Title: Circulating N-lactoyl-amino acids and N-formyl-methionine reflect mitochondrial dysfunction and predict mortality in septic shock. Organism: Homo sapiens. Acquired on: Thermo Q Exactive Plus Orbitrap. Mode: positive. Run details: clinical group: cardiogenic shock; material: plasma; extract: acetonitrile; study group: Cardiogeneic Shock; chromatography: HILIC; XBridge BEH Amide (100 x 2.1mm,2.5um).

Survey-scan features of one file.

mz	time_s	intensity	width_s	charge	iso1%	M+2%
330.246	109	7.2e4	8	-	-	-
243.134	109	5.6e4	11	-	-	-
338.052	110	7.5e5	12	-	-	-
225.999	110	6.6e5	18	1	11	11
361.183	110	4.0e5	11	-	-	-
339.201	110	3.3e5	13	-	-	-
86.060	110	2.5e5	10	-	-	-
200.997	110	2.3e5	55	-	-	-
192.159	110	2.2e5	18	-	-	-
149.071	110	9.1e4	17	-	-	-
97.040	110	7.7e4	46	-	-	-
113.071	110	5.8e4	8	-	-	-
177.085	110	5.4e4	6	-	-	-
89.059	111	3.9e5	7	-	-	-
697.440	111	1.9e5	31	1	56	-
654.417	111	1.8e5	26	-	-	-
178.090	111	1.7e5	14	-	-	-
84.284	111	1.3e5	12	-	-	-
438.239	111	1.2e5	22	-	-	-
349.139	111	1.2e5	11	-	-	-
524.411	111	9.8e4	11	-	-	-
340.048	111	9.4e4	17	-	-	-
85.040	111	8.6e4	15	-	-	-
603.395	111	6.2e4	8	-	-	-
128.071	111	5.3e4	10	-	-	-
199.001	113	5.9e5	49	-	-	-
398.153	113	5.8e5	36	-	-	-
610.390	113	3.5e5	25	-	-	-
496.369	113	2.8e5	16	-	-	-
391.262	113	2.4e5	18	-	-	-
874.784	113	1.7e5	25	1	69	-
388.288	113	1.4e5	7	-	-	-
397.160	113	1.3e5	7	-	-	-
522.395	113	1.2e5	11	-	-	-
157.975	113	1.0e5	52	-	-	-
298.097	113	8.4e4	14	-	-	-
586.292	113	7.7e4	7	-	-	-
900.799	113	7.6e4	29	-	-	-
520.377	113	7.4e4	20	-	-	-
872.768	113	7.3e4	16	-	-	-
